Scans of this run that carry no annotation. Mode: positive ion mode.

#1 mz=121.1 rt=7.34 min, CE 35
INTENSE, > 33 %: 74.0, 75.0

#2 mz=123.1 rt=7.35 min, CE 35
INTENSE, > 33 %: 75.1, 76.0

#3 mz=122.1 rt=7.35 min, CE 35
INTENSE, > 33 %: 75.0
MODERATE, 8–33 %: 76.0

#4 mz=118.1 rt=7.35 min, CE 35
INTENSE, > 33 %: 72.0

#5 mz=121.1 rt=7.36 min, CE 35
INTENSE, > 33 %: 74.0, 75.0

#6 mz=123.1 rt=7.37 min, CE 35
INTENSE, > 33 %: 75.0, 76.0

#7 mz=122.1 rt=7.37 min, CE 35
INTENSE, > 33 %: 75.0
MODERATE, 8–33 %: 76.0

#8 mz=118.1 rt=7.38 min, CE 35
INTENSE, > 33 %: 72.0
FAINT, ≤ 8 %: 101.1

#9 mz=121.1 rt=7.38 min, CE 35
INTENSE, > 33 %: 74.0, 75.0

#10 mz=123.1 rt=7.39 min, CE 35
INTENSE, > 33 %: 75.0, 76.0

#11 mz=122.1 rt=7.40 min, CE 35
INTENSE, > 33 %: 75.0
MODERATE, 8–33 %: 76.0

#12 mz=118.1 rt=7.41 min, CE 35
INTENSE, > 33 %: 72.0
FAINT, ≤ 8 %: 100.0, 101.0

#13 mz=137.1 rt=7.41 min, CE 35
INTENSE, > 33 %: 90.0
FAINT, ≤ 8 %: 91.0, 118.9, 120.1

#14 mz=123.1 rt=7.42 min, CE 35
INTENSE, > 33 %: 75.1, 76.0

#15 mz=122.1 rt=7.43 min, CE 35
INTENSE, > 33 %: 75.0
MODERATE, 8–33 %: 76.0

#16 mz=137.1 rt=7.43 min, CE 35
INTENSE, > 33 %: 90.0
FAINT, ≤ 8 %: 91.1, 119.0, 120.1

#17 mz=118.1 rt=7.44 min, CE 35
INTENSE, > 33 %: 72.0
FAINT, ≤ 8 %: 94.3, 99.9, 101.0, 103.1

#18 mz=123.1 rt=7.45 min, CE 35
INTENSE, > 33 %: 76.0

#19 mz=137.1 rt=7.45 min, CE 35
INTENSE, > 33 %: 90.0
FAINT, ≤ 8 %: 91.0, 119.0, 120.0

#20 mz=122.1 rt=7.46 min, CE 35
INTENSE, > 33 %: 75.0
MODERATE, 8–33 %: 76.0

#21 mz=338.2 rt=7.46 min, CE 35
INTENSE, > 33 %: 320.2
FAINT, ≤ 8 %: 108.0, 136.1, 152.1, 170.1

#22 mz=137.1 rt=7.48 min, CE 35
INTENSE, > 33 %: 89.9
FAINT, ≤ 8 %: 91.0, 118.9, 120.1

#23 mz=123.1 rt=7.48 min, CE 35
INTENSE, > 33 %: 76.0
FAINT, ≤ 8 %: 95.0

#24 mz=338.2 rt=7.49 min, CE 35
INTENSE, > 33 %: 320.3
FAINT, ≤ 8 %: 108.0, 136.0, 152.1, 170.1, 319.4

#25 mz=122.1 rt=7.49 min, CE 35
INTENSE, > 33 %: 75.1
MODERATE, 8–33 %: 76.0

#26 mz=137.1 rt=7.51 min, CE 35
INTENSE, > 33 %: 89.9
FAINT, ≤ 8 %: 91.0, 95.1, 118.9, 120.0

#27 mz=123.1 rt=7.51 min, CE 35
INTENSE, > 33 %: 76.0
FAINT, ≤ 8 %: 95.0

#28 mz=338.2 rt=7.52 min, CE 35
INTENSE, > 33 %: 320.2
FAINT, ≤ 8 %: 108.2, 152.1, 170.1

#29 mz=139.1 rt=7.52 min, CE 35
INTENSE, > 33 %: 118.0, 121.1, 126.9
MODERATE, 8–33 %: 90.0, 92.0, 93.1, 95.1, 96.0, 97.1, 111.1, 122.1, 139.1
FAINT, ≤ 8 %: 127.5, 135.9

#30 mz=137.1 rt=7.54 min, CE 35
INTENSE, > 33 %: 90.0
FAINT, ≤ 8 %: 91.0, 95.1, 118.9, 120.1

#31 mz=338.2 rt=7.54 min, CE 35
INTENSE, > 33 %: 320.2
FAINT, ≤ 8 %: 108.1, 136.0, 152.1, 170.1, 319.5

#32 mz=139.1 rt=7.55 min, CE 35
INTENSE, > 33 %: 118.1, 121.0, 126.9
MODERATE, 8–33 %: 90.1, 92.1, 92.9, 95.0, 97.1, 111.1, 122.1, 139.1
FAINT, ≤ 8 %: 115.8, 129.9, 135.9

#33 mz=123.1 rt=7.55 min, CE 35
INTENSE, > 33 %: 76.0
FAINT, ≤ 8 %: 95.0

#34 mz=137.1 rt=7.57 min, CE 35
INTENSE, > 33 %: 90.0
FAINT, ≤ 8 %: 91.1, 95.0, 118.9, 120.0

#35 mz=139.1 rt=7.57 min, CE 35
INTENSE, > 33 %: 118.0, 121.0, 126.9
MODERATE, 8–33 %: 90.1, 92.0, 95.0, 97.1, 111.1, 118.6, 122.1, 139.1
FAINT, ≤ 8 %: 93.1, 103.1, 127.6

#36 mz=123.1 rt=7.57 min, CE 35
INTENSE, > 33 %: 76.0
FAINT, ≤ 8 %: 95.0

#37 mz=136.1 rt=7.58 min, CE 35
INTENSE, > 33 %: 89.0
MODERATE, 8–33 %: 90.0, 119.1
FAINT, ≤ 8 %: 118.0

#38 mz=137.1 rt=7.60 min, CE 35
INTENSE, > 33 %: 90.0
MODERATE, 8–33 %: 120.1
FAINT, ≤ 8 %: 91.0, 95.1, 118.9

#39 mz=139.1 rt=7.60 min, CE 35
INTENSE, > 33 %: 118.1, 121.0, 127.0, 139.0
MODERATE, 8–33 %: 90.0, 92.1, 93.1, 95.1, 97.1, 111.1, 122.1
FAINT, ≤ 8 %: 82.9, 130.1, 135.6

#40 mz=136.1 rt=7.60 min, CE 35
INTENSE, > 33 %: 89.0, 90.0
MODERATE, 8–33 %: 119.0
FAINT, ≤ 8 %: 118.0

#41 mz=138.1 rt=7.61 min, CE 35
INTENSE, > 33 %: 91.1, 117.3, 120.0, 126.2
MODERATE, 8–33 %: 75.1, 77.0, 106.1, 109.1, 110.2, 121.0, 134.9, 138.1
FAINT, ≤ 8 %: 94.0, 96.1

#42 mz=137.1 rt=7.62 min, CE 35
INTENSE, > 33 %: 90.0
FAINT, ≤ 8 %: 91.1, 95.0, 118.9, 120.0

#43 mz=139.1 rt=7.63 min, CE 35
INTENSE, > 33 %: 118.0, 121.0, 126.8
MODERATE, 8–33 %: 90.0, 92.1, 93.0, 95.0, 97.0, 110.8, 122.1, 139.1
FAINT, ≤ 8 %: 81.0, 127.5, 135.7

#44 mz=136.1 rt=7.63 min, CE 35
INTENSE, > 33 %: 89.0, 90.0
MODERATE, 8–33 %: 119.0
FAINT, ≤ 8 %: 117.9

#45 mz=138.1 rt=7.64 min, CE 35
INTENSE, > 33 %: 91.1, 117.3, 120.0, 126.2
MODERATE, 8–33 %: 75.0, 77.0, 90.1, 92.1, 106.1, 109.0, 110.1, 121.1, 138.1
FAINT, ≤ 8 %: 96.0

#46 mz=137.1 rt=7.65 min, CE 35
INTENSE, > 33 %: 90.0
FAINT, ≤ 8 %: 91.1, 95.0, 118.9, 120.0

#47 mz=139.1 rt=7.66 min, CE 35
INTENSE, > 33 %: 118.0, 121.0, 126.9, 139.0
MODERATE, 8–33 %: 90.0, 92.1, 93.0, 95.1, 97.1, 111.1, 122.1
FAINT, ≤ 8 %: 96.0, 118.6, 135.7

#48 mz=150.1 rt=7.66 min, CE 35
INTENSE, > 33 %: 88.1, 103.1, 132.1, 133.1
MODERATE, 8–33 %: 61.1, 89.0, 101.0, 102.2, 104.1, 105.0, 106.0, 122.1
FAINT, ≤ 8 %: 121.1, 150.1

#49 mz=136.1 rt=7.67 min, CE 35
INTENSE, > 33 %: 89.0, 90.0
MODERATE, 8–33 %: 119.0
FAINT, ≤ 8 %: 117.9

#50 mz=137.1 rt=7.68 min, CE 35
INTENSE, > 33 %: 90.0
FAINT, ≤ 8 %: 91.0, 95.1, 118.9, 120.0

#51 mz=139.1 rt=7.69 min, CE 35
INTENSE, > 33 %: 118.0, 121.1, 126.9
MODERATE, 8–33 %: 90.1, 92.1, 93.1, 95.0, 96.1, 97.0, 111.0, 122.0, 135.9, 139.1
FAINT, ≤ 8 %: 83.0

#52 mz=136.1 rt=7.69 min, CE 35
INTENSE, > 33 %: 89.0, 90.0
MODERATE, 8–33 %: 119.0
FAINT, ≤ 8 %: 118.0

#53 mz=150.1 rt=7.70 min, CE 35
INTENSE, > 33 %: 88.1, 132.0, 133.1
MODERATE, 8–33 %: 61.1, 89.0, 101.1, 103.0, 104.0, 105.0, 105.9, 122.0, 129.3
FAINT, ≤ 8 %: 60.2, 102.0

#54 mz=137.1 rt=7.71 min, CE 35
INTENSE, > 33 %: 90.0
FAINT, ≤ 8 %: 91.0, 95.0, 119.0, 120.1

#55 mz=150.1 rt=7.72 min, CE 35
INTENSE, > 33 %: 132.0, 133.0
MODERATE, 8–33 %: 61.0, 88.0, 89.1, 101.0, 102.1, 103.0, 104.2, 105.1, 106.0, 122.1, 126.7
FAINT, ≤ 8 %: 60.0

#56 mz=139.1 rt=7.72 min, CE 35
INTENSE, > 33 %: 118.0, 121.1, 127.0
MODERATE, 8–33 %: 90.0, 92.0, 93.0, 95.0, 96.1, 97.1, 111.1, 122.2, 138.9
FAINT, ≤ 8 %: 81.0, 118.6

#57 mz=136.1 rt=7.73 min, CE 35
INTENSE, > 33 %: 89.0, 90.0
MODERATE, 8–33 %: 119.0
FAINT, ≤ 8 %: 118.0

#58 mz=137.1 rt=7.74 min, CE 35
INTENSE, > 33 %: 90.0
FAINT, ≤ 8 %: 91.1, 95.1, 118.9, 120.0

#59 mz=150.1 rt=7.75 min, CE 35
INTENSE, > 33 %: 132.0, 133.0
MODERATE, 8–33 %: 60.1, 88.0, 89.1, 101.0, 103.1, 104.1, 105.1, 106.0, 122.1
FAINT, ≤ 8 %: 61.0, 102.0, 129.5

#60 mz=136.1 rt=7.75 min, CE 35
INTENSE, > 33 %: 89.0, 90.0
MODERATE, 8–33 %: 118.0, 119.1

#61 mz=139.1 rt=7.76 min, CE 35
INTENSE, > 33 %: 118.1, 121.0, 126.8
MODERATE, 8–33 %: 90.1, 92.0, 93.0, 95.0, 97.1, 111.0, 122.0, 139.1
FAINT, ≤ 8 %: 83.0, 96.1, 135.7

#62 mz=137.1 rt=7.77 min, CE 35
INTENSE, > 33 %: 90.0
FAINT, ≤ 8 %: 91.0, 95.1, 119.0, 120.0

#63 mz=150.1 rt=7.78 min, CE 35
INTENSE, > 33 %: 88.0, 132.0, 133.1
MODERATE, 8–33 %: 61.1, 89.1, 101.1, 102.1, 103.1, 104.0, 105.0, 106.0, 122.2
FAINT, ≤ 8 %: 121.2, 129.4

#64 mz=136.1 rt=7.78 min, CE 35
INTENSE, > 33 %: 89.0, 90.0
MODERATE, 8–33 %: 119.0
FAINT, ≤ 8 %: 118.0

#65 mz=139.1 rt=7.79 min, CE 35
INTENSE, > 33 %: 118.0, 121.1, 126.9
MODERATE, 8–33 %: 81.1, 90.1, 92.0, 93.1, 94.9, 97.1, 111.0, 118.7, 122.0, 127.6, 139.1

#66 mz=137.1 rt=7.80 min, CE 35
INTENSE, > 33 %: 90.0
FAINT, ≤ 8 %: 91.1, 95.0, 118.9, 120.1

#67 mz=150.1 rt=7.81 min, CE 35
INTENSE, > 33 %: 87.9, 132.0, 133.0
MODERATE, 8–33 %: 59.9, 61.1, 89.0, 101.1, 102.1, 103.1, 104.0, 105.0, 106.0, 121.1, 122.1

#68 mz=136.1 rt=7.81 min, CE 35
INTENSE, > 33 %: 89.0, 90.0
MODERATE, 8–33 %: 118.9
FAINT, ≤ 8 %: 117.9

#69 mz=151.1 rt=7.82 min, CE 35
INTENSE, > 33 %: 133.0
MODERATE, 8–33 %: 89.1, 104.0, 105.0, 109.1, 110.0, 134.0
FAINT, ≤ 8 %: 61.0, 95.1, 102.0, 106.0, 107.0, 123.1, 127.7

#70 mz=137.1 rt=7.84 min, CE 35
INTENSE, > 33 %: 90.0
FAINT, ≤ 8 %: 91.0, 95.0, 119.0, 120.1

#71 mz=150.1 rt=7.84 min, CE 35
INTENSE, > 33 %: 87.9, 132.0, 133.0
MODERATE, 8–33 %: 60.0, 61.1, 89.0, 101.0, 102.0, 103.1, 104.0, 105.0, 106.0, 122.0
FAINT, ≤ 8 %: 121.1

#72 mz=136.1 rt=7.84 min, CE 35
INTENSE, > 33 %: 89.0, 90.0
MODERATE, 8–33 %: 118.0, 119.0

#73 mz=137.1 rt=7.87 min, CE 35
INTENSE, > 33 %: 90.0
FAINT, ≤ 8 %: 91.0, 95.1, 119.0, 120.0

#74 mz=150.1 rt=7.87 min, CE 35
INTENSE, > 33 %: 132.0, 133.1
MODERATE, 8–33 %: 60.0, 61.0, 88.0, 89.0, 101.0, 103.1, 104.1, 105.1, 106.0, 122.1
FAINT, ≤ 8 %: 108.9, 150.0

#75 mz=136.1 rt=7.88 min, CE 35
INTENSE, > 33 %: 89.0, 90.0
MODERATE, 8–33 %: 119.0
FAINT, ≤ 8 %: 117.9

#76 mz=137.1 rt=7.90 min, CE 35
INTENSE, > 33 %: 90.0
FAINT, ≤ 8 %: 91.0, 95.0, 118.9, 120.0

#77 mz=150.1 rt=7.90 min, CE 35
INTENSE, > 33 %: 88.0, 132.0, 133.1
MODERATE, 8–33 %: 59.9, 61.1, 89.0, 101.0, 102.0, 103.0, 104.0, 105.0, 106.0, 122.0, 129.3

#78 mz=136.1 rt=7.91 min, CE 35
INTENSE, > 33 %: 89.0, 90.0
MODERATE, 8–33 %: 118.0, 119.0

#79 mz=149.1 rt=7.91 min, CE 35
INTENSE, > 33 %: 121.1, 131.0
MODERATE, 8–33 %: 60.0, 87.0, 88.1, 102.0, 103.0, 105.1, 107.1, 120.1, 128.4, 132.1, 133.1, 137.1

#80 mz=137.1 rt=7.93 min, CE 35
INTENSE, > 33 %: 90.0
FAINT, ≤ 8 %: 91.1, 95.1, 119.0, 120.1

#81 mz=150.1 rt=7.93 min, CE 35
INTENSE, > 33 %: 132.0, 133.0
MODERATE, 8–33 %: 88.0, 89.0, 101.0, 102.0, 103.0, 104.0, 105.0, 106.1, 122.0
FAINT, ≤ 8 %: 60.0, 61.1, 109.1

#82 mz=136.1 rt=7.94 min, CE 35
INTENSE, > 33 %: 89.0, 90.0
MODERATE, 8–33 %: 117.9, 118.9

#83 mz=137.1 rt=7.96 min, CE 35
INTENSE, > 33 %: 90.0
FAINT, ≤ 8 %: 91.0, 95.0, 118.9, 120.1

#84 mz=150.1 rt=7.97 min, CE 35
INTENSE, > 33 %: 132.0, 133.0
MODERATE, 8–33 %: 88.0, 89.1, 101.0, 103.1, 104.1, 105.0, 106.0, 121.0, 122.1
FAINT, ≤ 8 %: 60.0, 61.0, 129.3

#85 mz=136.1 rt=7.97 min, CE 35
INTENSE, > 33 %: 89.0, 90.0
MODERATE, 8–33 %: 119.0
FAINT, ≤ 8 %: 117.9

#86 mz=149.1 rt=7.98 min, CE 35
INTENSE, > 33 %: 121.1, 131.0, 132.1
MODERATE, 8–33 %: 60.1, 87.0, 88.1, 93.1, 102.1, 103.0, 104.0, 105.1, 107.1, 128.5, 137.3

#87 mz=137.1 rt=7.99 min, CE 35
INTENSE, > 33 %: 90.0
FAINT, ≤ 8 %: 91.0, 95.1, 118.9, 120.0

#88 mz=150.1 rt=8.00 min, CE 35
INTENSE, > 33 %: 132.0
MODERATE, 8–33 %: 88.0, 89.1, 101.0, 103.1, 104.1, 105.1, 106.0, 122.1, 129.4, 133.1
FAINT, ≤ 8 %: 102.1, 138.4, 150.1

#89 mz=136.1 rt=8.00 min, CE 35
INTENSE, > 33 %: 89.0, 90.1
MODERATE, 8–33 %: 119.0
FAINT, ≤ 8 %: 118.0

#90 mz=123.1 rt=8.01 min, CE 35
INTENSE, > 33 %: 76.0
FAINT, ≤ 8 %: 95.0

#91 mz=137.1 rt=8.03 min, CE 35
INTENSE, > 33 %: 90.0
FAINT, ≤ 8 %: 91.0, 95.0, 118.9, 120.0

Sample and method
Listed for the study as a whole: Medicago truncatula, blank sample
MS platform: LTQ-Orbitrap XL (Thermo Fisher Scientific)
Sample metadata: cultivar: Jemalong A17; tissue: shoot; organism: Medicago truncatula; treatment: 13C-labeled
Project: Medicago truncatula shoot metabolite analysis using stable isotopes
